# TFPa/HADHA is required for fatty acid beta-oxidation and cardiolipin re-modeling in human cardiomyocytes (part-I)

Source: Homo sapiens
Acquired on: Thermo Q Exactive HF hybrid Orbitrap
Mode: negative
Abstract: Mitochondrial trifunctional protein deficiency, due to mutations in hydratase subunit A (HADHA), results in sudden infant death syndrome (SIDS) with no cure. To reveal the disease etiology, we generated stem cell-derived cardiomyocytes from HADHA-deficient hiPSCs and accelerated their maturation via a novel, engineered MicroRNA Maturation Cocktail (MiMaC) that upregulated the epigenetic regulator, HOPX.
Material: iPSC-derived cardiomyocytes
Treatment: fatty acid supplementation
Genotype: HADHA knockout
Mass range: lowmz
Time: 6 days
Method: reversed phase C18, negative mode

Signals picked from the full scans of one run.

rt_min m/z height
1.31 215.8962 1.3e5
1.32 599.3209 8.6e5
1.32 119.9457 1.3e5
1.33 100.9323 8.2e5
1.33 112.9844 1.6e5
1.34 116.9273 7.2e5
1.34 106.0398 6.4e5
1.34 540.3310 6.0e5
1.34 134.8935 2.0e5
1.34 530.3021 1.5e5
1.35 100.9324 9.5e5
1.35 524.2996 2.4e5
1.36 146.9649 7.2e5
1.36 452.2785 3.3e5
1.36 580.3626 2.6e5
1.36 116.9333 1.9e5
1.36 570.3631 1.8e5
1.36 119.9458 1.7e5
1.36 584.3784 1.4e5
1.37 141.0000 4.1e5
1.37 114.9351 3.3e5
1.38 120.0555 4.7e5
1.38 116.9713 1.3e5
1.38 266.1789 1.3e5
1.39 478.3307 2.7e5
1.39 381.2629 2.0e5
1.39 478.2942 1.9e5
1.39 111.0188 1.6e5
1.41 141.0000 4.8e5
1.42 215.8843 1.2e5
1.42 440.3747 4.1e5
1.42 566.3679 3.9e5
1.42 293.1760 3.3e5
1.42 460.3203 2.8e5
1.42 305.2487 2.6e5
1.42 528.3093 2.3e5
1.42 327.2541 2.0e5
1.42 144.1020 1.4e5
1.42 137.0345 1.4e5
1.42 361.1874 1.4e5
1.42 160.0506 1.2e5
1.43 311.2018 8.5e5
1.43 118.0399 5.1e5
1.43 552.3522 4.1e5
1.43 380.3534 3.7e5
1.43 542.3236 1.6e5
1.43 188.0921 1.6e5
1.43 133.0131 1.3e5
1.43 426.3594 1.3e5
1.44 363.2518 2.0e5
1.44 568.3472 1.9e5
1.44 538.3364 1.6e5
1.44 544.3018 1.2e5
1.45 489.2599 7.7e5
1.45 480.2734 1.3e5
1.45 139.0059 1.2e5
1.45 345.1858 1.7e5
1.46 171.1018 2.1e5
1.46 108.0191 1.6e5
1.46 212.0523 1.3e5
1.47 253.2172 5.8e5
1.48 580.3625 4.8e5
1.48 212.1333 6.1e5
1.48 134.8935 4.1e5
1.50 116.9273 8.8e5
1.50 212.0212 4.6e5
1.51 478.2941 5.4e5
1.51 528.3908 4.8e5
1.51 325.2748 2.9e5
1.51 554.3466 1.7e5
1.53 568.3626 7.1e5
1.53 529.3942 1.7e5
1.53 146.0349 1.6e5
1.53 327.2330 5.3e5
1.53 136.8905 1.6e5
1.54 122.0348 2.8e5
1.56 339.2329 3.8e5
1.56 518.2865 1.5e5
1.57 140.9999 4.0e5
1.57 212.0590 3.5e5
1.59 106.0398 6.2e5
1.59 307.2644 2.6e5
1.59 510.3803 1.6e5
1.59 211.2275 1.3e5
1.60 506.2891 2.5e5
1.60 143.9903 1.7e5
1.60 121.9429 1.4e5
1.60 299.0062 1.3e5
1.60 136.8905 1.2e5
1.61 119.9458 3.8e5
1.61 116.9712 2.6e5
1.61 246.9812 1.7e5
1.62 212.0158 5.9e5
1.62 556.3044 2.3e5
1.66 279.2329 8.6e5
1.66 106.0398 6.5e5
1.67 544.3183 5.0e5
1.67 119.0239 3.1e5
1.67 650.3662 2.7e5
1.67 494.3252 2.5e5
